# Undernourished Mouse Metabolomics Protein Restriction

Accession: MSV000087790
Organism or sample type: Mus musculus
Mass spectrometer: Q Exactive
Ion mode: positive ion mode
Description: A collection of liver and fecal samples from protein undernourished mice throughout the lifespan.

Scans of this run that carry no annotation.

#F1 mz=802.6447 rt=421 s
81.0724, 11 | 93.0729, 6 | 95.0886, 8 | 105.0732, 6 | 107.0889, 8 | 109.1048, 6 | 121.1050, 6 | 133.1053, 7 | 135.1210, 9 | 147.1214, 7 | 149.1370, 7 | 175.1535, 4 | 215.1861, 7 | 247.1767, 5 | 339.2786, 10 | 357.2896, 100 | 375.3002, 15 | 410.3388, 12

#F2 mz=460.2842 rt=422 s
55.0562, 5 | 69.0356, 7 | 69.0720, 3 | 81.0720, 3 | 83.0515, 3 | 91.0572, 6 | 95.0882, 6 | 105.0737, 3 | 107.0890, 17 | 109.1046, 4 | 119.0893, 100 | 135.0848, 20 | 149.1008, 8 | 165.0966, 6 | 223.1041, 3 | 281.1475, 3 | 415.2247, 4 | 424.4860, 3

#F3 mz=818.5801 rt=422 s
57.0719, 18 | 62.0622, 33 | 67.0563, 4 | 69.0721, 3 | 71.0878, 11 | 81.0724, 4 | 95.0885, 9 | 109.1043, 4 | 155.0156, 3 | 254.2552, 10 | 285.2193, 5 | 285.2510, 100 | 302.1210, 3 | 408.2625, 38 | 426.2744, 80 | 426.3322, 5 | 509.7812, 3 | 554.4528, 3

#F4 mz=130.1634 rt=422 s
57.0719, 10 | 59.9241, 1 | 74.0259, 5 | 74.0987, 11 | 78.0011, 10 | 84.0834, 5 | 85.0678, 2 | 86.0092, 1 | 86.0989, 2 | 87.0068, 34 | 88.1148, 43 | 96.0123, 4 | 113.9674, 8 | 130.1632, 100

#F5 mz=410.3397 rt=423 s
55.0562, 8 | 81.0723, 18 | 93.0727, 7 | 95.0886, 11 | 105.0730, 10 | 107.0890, 12 | 109.1046, 7 | 119.0894, 7 | 121.1049, 9 | 133.1055, 7 | 135.1211, 13 | 147.1214, 13 | 149.1370, 7 | 161.1373, 9 | 215.1858, 14 | 261.1927, 6 | 339.2790, 14 | 357.2897, 100

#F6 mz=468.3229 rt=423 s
55.0562, 3 | 57.0717, 3 | 60.0829, 13 | 67.0563, 3 | 71.0753, 5 | 71.0878, 3 | 81.0725, 5 | 86.0991, 41 | 95.0885, 5 | 104.1102, 100 | 105.0727, 3 | 109.1363, 3 | 125.0038, 27 | 184.0792, 89 | 322.7532, 3 | 397.3211, 3 | 450.3131, 8 | 468.3234, 27

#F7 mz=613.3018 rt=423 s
81.0724, 13 | 93.0727, 11 | 95.0886, 13 | 105.0732, 11 | 107.0890, 11 | 126.0260, 60 | 131.0899, 10 | 185.1384, 10 | 199.1543, 12 | 208.0704, 18 | 209.1386, 20 | 227.1501, 14 | 319.2522, 14 | 337.2623, 30 | 462.2811, 100 | 480.2923, 55 | 498.3041, 38 | 516.3149, 17

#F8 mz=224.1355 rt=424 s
56.9442, 8 | 58.0672, 15 | 60.0828, 9 | 72.9394, 7 | 79.0566, 19 | 91.0570, 17 | 93.0728, 75 | 97.9720, 10 | 113.9673, 37 | 119.0527, 7 | 121.0686, 31 | 131.9782, 9 | 141.9630, 18 | 155.9796, 6 | 159.9741, 18 | 165.0598, 40 | 200.9786, 7 | 224.1351, 100

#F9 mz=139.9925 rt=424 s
50.9923, 4 | 57.0343, 4 | 57.9368, 25 | 58.0672, 30 | 70.0674, 7 | 83.0629, 15 | 98.9643, 8 | 102.8742, 5 | 116.9757, 100

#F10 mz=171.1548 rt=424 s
55.0562, 23 | 72.0467, 93 | 83.0880, 28 | 89.0737, 96 | 171.1544, 100

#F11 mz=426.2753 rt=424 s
57.0355, 4 | 57.0719, 18 | 62.0621, 26 | 67.0564, 4 | 69.0720, 3 | 71.0878, 9 | 81.0723, 5 | 85.1037, 8 | 95.0885, 7 | 98.9872, 4 | 109.1045, 5 | 155.0148, 6 | 211.2121, 2 | 216.0705, 3 | 254.2553, 10 | 285.2512, 100 | 365.2180, 8 | 408.2623, 4

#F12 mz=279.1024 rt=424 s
57.0413, 1 | 57.0720, 2 | 59.9762, 2 | 67.0562, 3 | 81.0724, 3 | 91.0575, 2 | 95.0883, 6 | 105.0473, 2 | 121.0318, 3 | 121.1056, 2 | 128.1027, 2 | 149.0280, 37 | 173.0569, 5 | 201.0526, 30 | 219.0637, 34 | 279.1019, 100

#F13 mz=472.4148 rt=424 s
55.0564, 7 | 56.0514, 8 | 57.0719, 9 | 60.0465, 92 | 67.0564, 10 | 69.0721, 10 | 79.0566, 7 | 81.0724, 15 | 83.0882, 7 | 91.0574, 6 | 93.0730, 12 | 95.0882, 7 | 107.0887, 10 | 109.1037, 6 | 216.1664, 28 | 282.2876, 14 | 300.2994, 20 | 472.4155, 100

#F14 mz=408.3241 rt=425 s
79.0566, 2 | 93.0728, 6 | 95.0885, 2 | 105.0727, 2 | 107.0886, 2 | 121.1049, 6 | 149.1008, 100 | 163.1531, 2 | 167.1109, 3 | 181.0143, 2 | 189.1336, 11 | 203.1489, 2 | 214.8316, 2 | 219.1798, 3 | 237.1917, 8 | 286.2705, 2 | 373.2847, 18 | 394.3037, 2

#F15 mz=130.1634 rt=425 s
57.0719, 8 | 74.0260, 6 | 74.0987, 11 | 78.0012, 11 | 84.0836, 2 | 86.0087, 2 | 86.0990, 2 | 87.0068, 44 | 88.0033, 1 | 88.1148, 41 | 96.0124, 2 | 113.9673, 10 | 130.1632, 100

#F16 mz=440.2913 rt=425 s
55.0562, 4 | 57.0355, 10 | 57.0719, 26 | 67.0564, 7 | 69.0721, 9 | 71.0878, 18 | 81.0724, 10 | 83.0881, 6 | 85.1038, 8 | 95.0885, 12 | 97.1043, 4 | 109.1047, 6 | 111.1202, 2 | 123.1206, 4 | 137.1365, 2 | 243.2403, 3 | 268.2713, 2 | 299.2673, 100

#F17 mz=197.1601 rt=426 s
52.0031, 2 | 57.0719, 93 | 70.9199, 3 | 81.0724, 5 | 83.0515, 10 | 95.0885, 11 | 99.0835, 3 | 141.0955, 89 | 157.1037, 3 | 197.1599, 100

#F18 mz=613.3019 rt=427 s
81.0724, 13 | 93.0727, 12 | 107.0888, 14 | 119.0896, 14 | 126.0259, 72 | 145.1058, 15 | 159.1216, 13 | 185.1379, 11 | 199.1542, 16 | 209.1385, 23 | 213.1709, 13 | 227.1499, 11 | 319.2528, 22 | 337.2628, 39 | 462.2820, 100 | 480.2927, 54 | 498.3045, 42 | 516.3148, 17

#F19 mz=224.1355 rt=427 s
56.9442, 9 | 58.0672, 14 | 60.0828, 10 | 72.9395, 7 | 79.0567, 24 | 91.0570, 21 | 93.0728, 69 | 97.9720, 11 | 113.9673, 38 | 119.0528, 8 | 121.0687, 25 | 131.9785, 7 | 141.9631, 16 | 155.9797, 7 | 159.9742, 21 | 165.0597, 39 | 200.9782, 6 | 224.1351, 100

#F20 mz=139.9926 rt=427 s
57.9368, 22 | 58.0672, 24 | 83.0629, 11 | 98.9643, 4 | 116.9756, 100

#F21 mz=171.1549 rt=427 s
55.0562, 24 | 72.0467, 90 | 83.0881, 30 | 89.0737, 91 | 91.9300, 3 | 100.1152, 3 | 171.1546, 100

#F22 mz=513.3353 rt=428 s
55.0563, 6 | 57.0355, 6 | 57.0719, 33 | 67.0565, 5 | 69.0721, 6 | 71.0877, 23 | 79.0568, 5 | 81.0724, 14 | 83.0880, 6 | 85.1037, 11 | 95.0887, 13 | 97.1039, 6 | 98.9873, 22 | 99.1048, 3 | 155.0153, 11 | 321.1339, 4 | 341.3153, 100 | 477.3119, 11

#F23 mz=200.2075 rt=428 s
55.9363, 4 | 57.0718, 6 | 58.0196, 2 | 70.0675, 3 | 71.0514, 9 | 74.0987, 8 | 88.0786, 13 | 93.0298, 2 | 128.9549, 6 | 130.1632, 28 | 135.9502, 3 | 144.1429, 17 | 146.9654, 2 | 170.0958, 2 | 200.2072, 100

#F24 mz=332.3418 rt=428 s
55.0561, 1 | 56.0299, 1 | 57.0720, 1 | 58.0672, 39 | 69.0723, 1 | 81.0723, 2 | 91.0571, 100 | 95.0884, 2 | 139.1163, 3 | 147.1909, 1 | 203.1343, 3 | 240.2760, 24 | 259.1978, 3 | 278.1086, 2 | 322.7405, 1 | 332.3412, 92

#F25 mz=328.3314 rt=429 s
55.0562, 10 | 56.0514, 13 | 57.0718, 11 | 67.0563, 8 | 69.0721, 10 | 71.0878, 4 | 79.0567, 9 | 81.0724, 6 | 82.0676, 3 | 83.0881, 6 | 93.0729, 4 | 95.0884, 8 | 107.0891, 5 | 135.1217, 4 | 280.3095, 12 | 292.3091, 8 | 293.2211, 5 | 310.3198, 100

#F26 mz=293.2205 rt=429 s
55.0197, 9 | 55.0561, 17 | 67.0564, 17 | 69.0719, 12 | 79.0566, 15 | 81.0359, 11 | 81.0723, 18 | 91.0571, 12 | 93.0728, 16 | 95.0521, 82 | 107.0887, 9 | 131.0897, 10 | 149.1009, 14 | 151.1165, 38 | 163.1167, 14 | 223.1399, 27 | 275.2088, 21 | 293.2201, 100

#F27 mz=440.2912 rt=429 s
55.0562, 3 | 57.0355, 9 | 57.0718, 22 | 67.0564, 4 | 69.0720, 8 | 71.0877, 14 | 81.0724, 8 | 83.0879, 5 | 85.1038, 8 | 89.0624, 1 | 95.0884, 12 | 97.1043, 3 | 109.1046, 5 | 111.1202, 2 | 123.1205, 2 | 243.2383, 2 | 268.2704, 3 | 299.2671, 100

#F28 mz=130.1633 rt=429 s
53.0041, 1 | 57.0719, 10 | 71.0588, 1 | 74.0260, 5 | 74.0986, 11 | 78.0012, 10 | 84.0834, 2 | 85.0294, 1 | 85.0673, 1 | 86.0990, 2 | 87.0067, 29 | 88.1148, 45 | 113.9672, 7 | 130.1631, 100

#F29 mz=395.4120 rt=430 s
57.0719, 3 | 58.0671, 57 | 67.0564, 2 | 69.0721, 1 | 71.0878, 1 | 79.0565, 1 | 81.0723, 15 | 84.0833, 100 | 95.0884, 4 | 123.1206, 42 | 140.1473, 1 | 256.2715, 7 | 322.3200, 6 | 378.3830, 6 | 395.4111, 91

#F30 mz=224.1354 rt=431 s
56.9442, 10 | 58.0671, 15 | 60.0829, 7 | 72.9393, 11 | 79.0567, 22 | 91.0571, 20 | 93.0728, 65 | 97.9718, 12 | 113.9672, 50 | 119.0526, 9 | 121.0685, 26 | 131.9783, 10 | 141.9631, 28 | 155.9794, 7 | 159.9741, 35 | 165.0597, 35 | 200.9783, 6 | 224.1350, 100

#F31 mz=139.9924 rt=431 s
57.9368, 29 | 58.0671, 35 | 69.0718, 5 | 83.0629, 14 | 88.1239, 4 | 104.9239, 4 | 116.9754, 100 | 129.9811, 5

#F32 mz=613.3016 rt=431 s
105.0731, 11 | 107.0889, 12 | 126.0258, 63 | 133.1052, 11 | 145.1049, 11 | 157.1061, 13 | 159.1213, 13 | 183.1223, 11 | 199.1540, 13 | 208.0699, 15 | 209.1393, 18 | 227.1497, 11 | 319.2510, 17 | 337.2633, 27 | 462.2812, 100 | 480.2917, 51 | 498.3041, 38 | 516.3123, 13

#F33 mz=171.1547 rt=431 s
55.0562, 23 | 72.0466, 100 | 78.0371, 3 | 79.0564, 3 | 83.0879, 30 | 89.0736, 83 | 111.0845, 3 | 171.1543, 95

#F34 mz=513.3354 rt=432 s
55.0563, 4 | 57.0355, 6 | 57.0718, 33 | 67.0563, 7 | 69.0720, 5 | 71.0877, 23 | 81.0722, 7 | 83.0879, 6 | 85.1039, 10 | 95.0886, 12 | 97.1040, 5 | 98.9872, 24 | 109.1045, 4 | 149.1004, 3 | 155.0151, 16 | 173.0267, 3 | 341.3150, 100 | 477.3122, 6

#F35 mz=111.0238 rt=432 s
54.0682, 2 | 70.0673, 14 | 79.0012, 6 | 82.1114, 2 | 83.0630, 4 | 87.0066, 6 | 88.0069, 100 | 88.0283, 3 | 93.0476, 4 | 97.0125, 41

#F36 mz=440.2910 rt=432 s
55.0561, 3 | 57.0355, 10 | 57.0719, 26 | 62.0621, 4 | 67.0563, 5 | 69.0720, 7 | 71.0878, 15 | 81.0723, 7 | 83.0880, 5 | 85.1038, 9 | 95.0885, 12 | 97.1042, 2 | 103.0784, 1 | 109.1045, 5 | 123.1206, 2 | 243.2388, 2 | 268.2711, 4 | 299.2672, 100

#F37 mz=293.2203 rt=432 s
55.0562, 7 | 67.0565, 8 | 81.0362, 7 | 81.0723, 9 | 95.0522, 10 | 99.0835, 10 | 123.0837, 7 | 135.1200, 6 | 151.1162, 46 | 177.1340, 7 | 293.2202, 100

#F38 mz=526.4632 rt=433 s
57.0719, 11 | 67.0562, 4 | 71.0876, 5 | 81.0723, 9 | 88.0420, 14 | 93.0728, 4 | 95.0883, 7 | 98.9872, 6 | 109.1043, 6 | 121.1044, 4 | 123.1211, 4 | 149.1007, 100 | 155.0151, 7 | 189.1339, 4 | 197.0870, 15 | 341.3150, 20 | 409.3593, 5 | 427.3684, 11

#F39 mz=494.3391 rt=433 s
60.0829, 18 | 69.0721, 6 | 71.0752, 4 | 81.0725, 6 | 86.0990, 55 | 93.0726, 4 | 95.0883, 7 | 98.9873, 6 | 104.1103, 100 | 107.0889, 5 | 121.1050, 5 | 125.0034, 19 | 149.1006, 7 | 184.0791, 92 | 403.9719, 4 | 441.3524, 7 | 476.3236, 7 | 494.3396, 34

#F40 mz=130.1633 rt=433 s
57.0719, 9 | 74.0259, 5 | 74.0987, 8 | 78.0012, 12 | 84.0835, 3 | 86.0089, 2 | 86.0989, 2 | 87.0068, 59 | 88.1148, 47 | 96.0124, 3 | 112.9705, 2 | 113.9672, 14 | 130.1631, 100

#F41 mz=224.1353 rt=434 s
56.9442, 9 | 58.0672, 15 | 60.0828, 8 | 72.9393, 11 | 79.0567, 23 | 91.0571, 18 | 93.0728, 71 | 97.9719, 11 | 113.9672, 46 | 119.0529, 7 | 121.0686, 21 | 131.9782, 10 | 141.9630, 21 | 155.9797, 7 | 159.9741, 31 | 165.0597, 31 | 200.9793, 7 | 224.1349, 100

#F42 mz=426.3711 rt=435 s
55.0562, 3 | 57.0354, 3 | 60.0829, 12 | 65.9042, 1 | 67.0564, 1 | 69.0719, 3 | 71.0877, 2 | 81.0723, 1 | 83.0880, 2 | 85.0310, 100 | 93.0729, 2 | 95.0879, 1 | 107.0891, 2 | 121.1052, 2 | 144.1057, 3 | 149.1008, 2 | 367.2973, 2 | 426.3705, 57

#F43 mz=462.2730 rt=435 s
52.9068, 5 | 57.0720, 11 | 67.0565, 8 | 69.0720, 11 | 71.0879, 12 | 79.0565, 9 | 85.1040, 6 | 92.1019, 7 | 95.0884, 13 | 120.9702, 20 | 149.1009, 32 | 150.1044, 7 | 189.1331, 12 | 195.0099, 12 | 299.2681, 35 | 401.2181, 37 | 419.2298, 100 | 462.2732, 61

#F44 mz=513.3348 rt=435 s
55.0562, 5 | 57.0355, 4 | 57.0719, 29 | 67.0564, 5 | 69.0722, 7 | 71.0878, 19 | 81.0722, 8 | 83.0881, 5 | 85.1039, 10 | 95.0885, 10 | 97.1041, 3 | 98.9873, 22 | 109.1046, 5 | 123.1200, 2 | 155.0154, 13 | 155.8826, 2 | 341.3152, 100 | 477.3127, 6

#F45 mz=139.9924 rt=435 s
55.0311, 7 | 57.9369, 25 | 58.0672, 33 | 70.0674, 8 | 83.0629, 11 | 111.9724, 4 | 112.1165, 4 | 116.9755, 100 | 133.8380, 5

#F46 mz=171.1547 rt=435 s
55.0562, 28 | 55.9356, 3 | 57.9877, 3 | 61.9684, 3 | 68.9070, 3 | 72.0466, 100 | 83.0881, 32 | 89.0736, 87 | 100.1145, 3 | 150.1393, 3 | 171.1543, 97

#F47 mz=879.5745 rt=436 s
57.0357, 4 | 57.0719, 16 | 62.0621, 29 | 69.0720, 5 | 71.0877, 12 | 81.0724, 8 | 83.0879, 4 | 85.1037, 7 | 95.0885, 6 | 109.1043, 4 | 155.0153, 6 | 216.0705, 3 | 268.2720, 10 | 299.2671, 100 | 379.2351, 9 | 422.2787, 38 | 440.2903, 82 | 440.3526, 3

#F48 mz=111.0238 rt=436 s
55.0563, 3 | 62.9193, 3 | 70.0673, 19 | 79.0013, 6 | 83.0630, 4 | 88.0069, 100 | 93.0477, 5 | 97.0126, 45 | 106.0181, 3

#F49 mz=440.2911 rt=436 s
57.0355, 4 | 57.0719, 19 | 62.0621, 26 | 67.0563, 4 | 69.0721, 6 | 71.0877, 10 | 81.0725, 6 | 83.0882, 4 | 85.1038, 7 | 95.0883, 8 | 97.1043, 3 | 98.9871, 3 | 123.1205, 3 | 268.2722, 10 | 299.2672, 100 | 379.2358, 7 | 422.2786, 7 | 440.2901, 5

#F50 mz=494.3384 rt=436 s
55.9300, 6 | 60.0828, 12 | 67.0564, 9 | 69.0721, 6 | 86.0992, 35 | 104.1103, 100 | 121.1055, 8 | 125.0038, 26 | 149.1007, 8 | 154.9375, 6 | 184.0790, 87 | 195.9510, 14 | 213.9632, 31 | 269.9894, 13 | 379.0232, 7 | 433.1375, 7 | 441.3459, 11 | 494.3378, 43

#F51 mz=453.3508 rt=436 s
69.0720, 9 | 81.0725, 18 | 83.0880, 10 | 89.0133, 7 | 91.0572, 9 | 93.0728, 11 | 95.0885, 22 | 105.0730, 9 | 107.0887, 11 | 109.1045, 13 | 119.0896, 18 | 121.1049, 13 | 160.1424, 7 | 192.8113, 8 | 243.1298, 7 | 417.1740, 8 | 435.3384, 17 | 453.3497, 100

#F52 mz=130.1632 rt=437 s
57.0719, 8 | 67.9706, 1 | 70.0672, 1 | 74.0259, 4 | 74.0987, 10 | 78.0009, 9 | 84.0834, 2 | 86.0990, 2 | 87.0067, 44 | 88.1147, 44 | 96.0120, 2 | 103.0305, 1 | 113.9672, 9 | 130.1631, 100

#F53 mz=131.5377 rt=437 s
52.9302, 1 | 57.9774, 1 | 64.9470, 1 | 69.0357, 1 | 69.0722, 6 | 74.0868, 1 | 79.0013, 4 | 86.0991, 100 | 87.0065, 3 | 88.0070, 79 | 89.1182, 1 | 97.0126, 34 | 106.0184, 2 | 115.9676, 10 | 116.9757, 4

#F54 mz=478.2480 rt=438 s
55.0562, 16 | 57.0355, 11 | 67.0564, 33 | 69.0720, 22 | 79.0567, 11 | 81.0724, 43 | 83.0880, 10 | 91.0564, 8 | 93.0730, 9 | 95.0884, 27 | 105.0731, 11 | 107.0890, 7 | 109.1043, 9 | 119.0896, 7 | 149.1005, 11 | 337.2837, 100 | 435.2038, 50 | 478.2487, 76

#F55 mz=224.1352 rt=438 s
56.9441, 13 | 58.0671, 15 | 60.0828, 7 | 72.9393, 12 | 79.0567, 26 | 91.0570, 20 | 93.0728, 70 | 97.9717, 16 | 113.9672, 63 | 119.0531, 8 | 121.0685, 25 | 131.9784, 12 | 141.9630, 34 | 155.9796, 6 | 159.9740, 36 | 165.0597, 42 | 200.9782, 9 | 224.1349, 100

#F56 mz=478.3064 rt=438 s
55.0562, 17 | 57.0356, 8 | 67.0564, 31 | 69.0720, 18 | 79.0567, 8 | 81.0724, 35 | 83.0881, 10 | 93.0729, 11 | 95.0885, 21 | 105.0732, 5 | 107.0888, 4 | 109.1045, 12 | 119.0890, 6 | 121.1049, 7 | 149.1007, 13 | 337.2838, 100 | 417.1936, 5 | 435.2034, 18

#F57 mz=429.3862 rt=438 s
67.0564, 7 | 69.0721, 5 | 81.0724, 6 | 83.0880, 4 | 93.0726, 4 | 95.0886, 7 | 105.0730, 5 | 109.1045, 4 | 121.1050, 6 | 149.1007, 100 | 151.0800, 35 | 174.1094, 6 | 175.1172, 12 | 189.1332, 51 | 191.1124, 8 | 203.1495, 9 | 205.1287, 5 | 411.3753, 7

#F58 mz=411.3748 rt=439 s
55.0561, 5 | 57.0719, 3 | 69.0720, 11 | 71.0878, 3 | 81.0725, 8 | 83.0881, 6 | 93.0729, 5 | 95.0887, 5 | 109.1045, 3 | 119.0893, 3 | 121.1050, 4 | 149.1007, 100 | 163.1163, 5 | 174.1089, 11 | 175.1172, 22 | 189.1332, 94 | 203.1497, 12 | 411.3745, 16

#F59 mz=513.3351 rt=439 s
55.0562, 3 | 57.0355, 5 | 57.0719, 23 | 67.0564, 3 | 69.0720, 4 | 71.0878, 18 | 81.0724, 7 | 83.0881, 5 | 85.1037, 9 | 95.0885, 10 | 97.1040, 3 | 98.9872, 19 | 109.1046, 3 | 123.1206, 2 | 155.0152, 10 | 247.0656, 2 | 341.3152, 100 | 477.3122, 9

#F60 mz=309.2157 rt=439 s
55.0562, 18 | 67.0563, 17 | 71.0878, 13 | 79.0568, 14 | 81.0723, 11 | 83.0882, 7 | 93.0728, 10 | 99.0834, 10 | 107.0887, 14 | 109.0315, 7 | 109.1043, 9 | 123.0477, 8 | 135.0845, 7 | 165.0961, 100 | 171.1068, 10 | 193.1281, 72 | 245.1970, 8 | 291.2044, 88

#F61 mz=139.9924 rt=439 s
57.9368, 23 | 58.0671, 43 | 72.0826, 5 | 83.0629, 15 | 116.9756, 100

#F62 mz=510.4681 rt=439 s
69.0719, 5 | 81.0724, 7 | 83.0884, 6 | 95.0885, 7 | 109.1042, 7 | 149.1008, 92 | 151.0798, 15 | 163.1173, 6 | 174.1096, 6 | 175.1169, 9 | 189.1333, 100 | 191.1125, 9 | 203.1492, 12 | 273.2292, 4 | 329.2929, 5 | 355.3113, 4 | 411.3747, 35 | 429.3503, 10

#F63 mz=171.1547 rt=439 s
55.0562, 23 | 72.0466, 97 | 83.0880, 23 | 89.0737, 87 | 100.1145, 3 | 105.9954, 3 | 135.1159, 3 | 171.1543, 100

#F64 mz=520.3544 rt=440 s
60.0828, 6 | 67.0565, 2 | 69.0721, 1 | 71.0752, 3 | 81.0723, 3 | 86.0991, 29 | 93.0726, 1 | 98.9872, 3 | 104.1101, 2 | 125.0038, 17 | 184.0791, 100 | 219.9081, 1 | 520.3589, 4

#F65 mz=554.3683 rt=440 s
55.0562, 6 | 67.0564, 8 | 69.0721, 7 | 81.0723, 7 | 95.0884, 12 | 109.1048, 4 | 123.0841, 11 | 126.0258, 50 | 151.0801, 100 | 161.1012, 7 | 175.1169, 10 | 177.0968, 7 | 189.1331, 11 | 191.1126, 26 | 205.1284, 10 | 411.3411, 6 | 429.3494, 8 | 536.3519, 5

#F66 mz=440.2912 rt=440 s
57.0355, 4 | 57.0719, 19 | 62.0621, 26 | 67.0565, 4 | 69.0720, 4 | 71.0878, 12 | 81.0723, 5 | 83.0880, 3 | 85.1038, 7 | 95.0886, 7 | 98.9871, 4 | 109.1046, 3 | 155.0154, 5 | 268.2714, 9 | 299.2672, 100 | 379.2358, 8 | 422.2791, 6 | 440.2900, 3

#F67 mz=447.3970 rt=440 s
67.0563, 3 | 69.0721, 7 | 81.0725, 7 | 83.0881, 3 | 93.0728, 7 | 95.0886, 5 | 97.1042, 4 | 107.0886, 3 | 121.1050, 6 | 133.1058, 3 | 149.1008, 100 | 163.1165, 4 | 174.1098, 8 | 175.1171, 14 | 189.1333, 87 | 191.1123, 7 | 203.1495, 13 | 411.3736, 13

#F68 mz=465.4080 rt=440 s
67.0565, 4 | 69.0721, 4 | 81.0724, 7 | 93.0727, 7 | 95.0886, 6 | 97.1046, 3 | 105.0736, 4 | 109.1043, 5 | 121.1049, 6 | 149.1008, 100 | 151.0799, 6 | 174.1086, 7 | 175.1165, 8 | 189.1332, 76 | 191.1114, 4 | 203.1496, 7 | 411.3744, 13 | 423.7260, 4

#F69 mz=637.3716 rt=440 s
67.0564, 10 | 79.0566, 9 | 81.0723, 11 | 93.0728, 8 | 105.0731, 10 | 107.0889, 9 | 109.1048, 12 | 119.0890, 9 | 126.0260, 52 | 147.1212, 9 | 157.1064, 14 | 199.1555, 9 | 209.1385, 17 | 227.1489, 12 | 337.2633, 28 | 462.2804, 100 | 480.2919, 18 | 584.3192, 10

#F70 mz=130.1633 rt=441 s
57.0718, 11 | 74.0259, 6 | 74.0987, 11 | 78.0012, 12 | 79.0314, 1 | 84.0834, 3 | 86.0088, 2 | 86.0988, 2 | 87.0067, 50 | 88.1148, 43 | 96.0122, 3 | 113.9671, 8 | 130.1631, 100

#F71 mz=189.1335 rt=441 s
59.9263, 3 | 119.0888, 4 | 120.9694, 8 | 121.9767, 12 | 133.1057, 4 | 159.0853, 7 | 171.1215, 4 | 174.1092, 43 | 189.1332, 100

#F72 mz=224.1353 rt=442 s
56.9442, 12 | 58.0672, 16 | 60.0828, 7 | 72.9394, 11 | 79.0566, 21 | 91.0571, 20 | 93.0728, 65 | 97.9719, 13 | 113.9673, 63 | 119.0530, 8 | 121.0685, 23 | 131.9782, 10 | 141.9629, 28 | 155.9794, 8 | 159.9742, 37 | 165.0597, 32 | 200.9779, 8 | 224.1349, 100

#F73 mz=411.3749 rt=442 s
55.0562, 3 | 57.0719, 3 | 69.0721, 7 | 81.0724, 5 | 83.0881, 3 | 84.0833, 4 | 93.0728, 5 | 95.0884, 5 | 105.0731, 3 | 121.1050, 5 | 149.1007, 90 | 160.0931, 3 | 174.1093, 13 | 175.1171, 23 | 188.1254, 2 | 189.1332, 100 | 203.1493, 12 | 411.3741, 16

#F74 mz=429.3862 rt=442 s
55.0563, 2 | 69.0720, 5 | 81.0724, 4 | 83.0879, 2 | 91.0568, 2 | 93.0727, 5 | 95.0882, 4 | 105.0731, 3 | 109.1045, 2 | 121.1053, 5 | 123.1203, 2 | 133.1052, 2 | 149.1007, 100 | 174.1094, 7 | 175.1171, 12 | 189.1331, 74 | 203.1491, 11 | 411.3745, 9
